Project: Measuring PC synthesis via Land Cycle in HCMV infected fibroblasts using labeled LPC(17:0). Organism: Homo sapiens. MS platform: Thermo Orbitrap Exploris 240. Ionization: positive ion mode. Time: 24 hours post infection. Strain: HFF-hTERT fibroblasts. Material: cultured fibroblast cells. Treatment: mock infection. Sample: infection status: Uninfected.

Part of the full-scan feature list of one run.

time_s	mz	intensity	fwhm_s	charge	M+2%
1063	574.202	5.6e4	120	-	-
1063	690.499	5.0e4	137	-	-
1064	665.308	1.0e5	170	-	-
1064	762.216	5.9e4	54	-	-
1065	404.207	2.8e5	573	-	-
1065	437.273	2.4e5	594	-	-
1065	258.270	9.0e4	261	-	-
1065	668.582	4.8e4	105	-	-
1066	520.363	4.4e5	400	-	-
1066	210.121	1.2e5	401	-	-
1066	520.436	1.2e5	447	-	-
1066	390.228	5.0e4	32	-	-
1066	251.164	1.5e5	494	-	-
1066	506.347	7.8e4	61	-	-
1066	461.309	5.9e4	195	-	-
1066	532.448	5.8e4	64	-	-
1066	420.319	5.1e4	184	-	-
1067	418.259	5.2e5	649	-	-
1067	422.217	2.0e5	468	-	-
1067	431.243	7.4e4	242	-	-
1067	371.101	5.9e4	14	-	-
1068	904.829	5.7e4	3	-	-
1068	804.503	5.4e4	102	-	-
1069	767.412	6.1e4	34	-	-
1070	485.272	2.0e5	457	1	-
1070	409.162	1.5e5	462	-	-
1070	512.264	6.4e4	187	-	-
1071	548.358	8.8e4	119	1	-
1071	506.420	4.9e4	55	-	-
1074	470.077	5.2e4	38	-	-
1076	377.215	2.5e5	578	-	-
1076	419.243	1.9e5	439	-	-
1076	521.367	1.6e5	362	1	-
1076	464.264	1.4e5	428	-	-
1076	725.365	1.4e5	294	-	-
1076	529.414	6.6e4	15	-	-
1076	904.831	6.1e4	12	-	-
1076	587.456	5.8e4	62	-	-
1077	221.117	8.7e4	572	-	-
1077	394.178	5.6e4	102	-	-
1079	503.414	6.6e4	118	-	-
1079	945.866	4.9e4	47	-	-
1080	478.316	5.8e5	580	-	-
1080	528.411	1.8e5	384	-	-
1080	563.414	1.0e5	225	-	-
1080	642.342	9.1e4	111	1	-
1080	979.851	5.3e4	23	-	-
1081	904.832	7.2e4	28	-	-
1082	398.363	2.7e5	554	-	-
1082	467.262	1.1e5	80	-	-
1082	488.337	8.7e4	148	1	-
1082	490.389	6.1e4	104	-	-
1082	756.698	5.6e4	117	-	-
1083	378.199	5.0e4	56	-	-
1084	484.269	6.0e5	614	-	-
1084	526.316	2.2e5	498	-	-
1084	366.373	8.8e4	257	-	-
1085	442.228	3.6e5	450	-	-
1085	702.399	8.1e4	151	-	-
1086	396.332	8.8e4	441	-	-
1087	502.353	3.5e5	473	-	-
1087	450.358	2.8e5	424	1	-
1087	562.410	2.4e5	386	-	-
1087	479.392	1.7e5	327	1	-
1087	448.269	1.2e5	392	-	-
1088	359.205	2.6e5	599	-	-
1088	274.274	1.6e5	359	1	-
1088	700.635	1.4e5	151	-	-
1088	442.295	9.2e4	329	1	-
1089	527.320	8.8e4	100	-	-
1089	762.457	5.7e4	27	-	-
1090	629.554	1.8e5	420	-	-
1093	657.585	1.7e5	342	1	-
1093	554.347	7.7e4	259	-	-
1093	660.353	7.5e4	215	-	-
1093	506.311	5.7e4	69	-	-
1094	447.347	5.7e4	51	-	-
1096	988.923	5.9e4	76	-	-
1096	666.311	5.2e4	140	-	-
1098	423.221	5.2e4	172	-	-
1100	228.232	5.6e4	100	-	-
1103	576.417	5.5e4	86	-	-
1103	565.434	5.0e4	33	-	-
1103	279.159	1.6e5	722	-	-
1103	377.196	1.4e5	373	-	-
1105	464.373	1.2e5	327	-	-
1105	490.316	6.8e4	101	-	-
1106	696.613	4.9e4	53	-	-
1112	380.352	9.0e4	276	-	-
1112	904.831	6.6e4	4	-	-
1116	460.306	1.8e5	400	-	-
1116	493.258	7.5e4	188	-	-
1117	918.847	5.2e4	52	-	-
1118	405.210	7.8e4	321	-	-
1122	395.226	3.4e5	438	-	-
1124	878.815	4.9e4	5	-	-
1124	613.181	4.8e4	63	-	-
1130	878.815	5.1e4	3	-	-
1132	551.356	7.8e4	114	-	-
1132	543.430	6.4e4	19	-	-
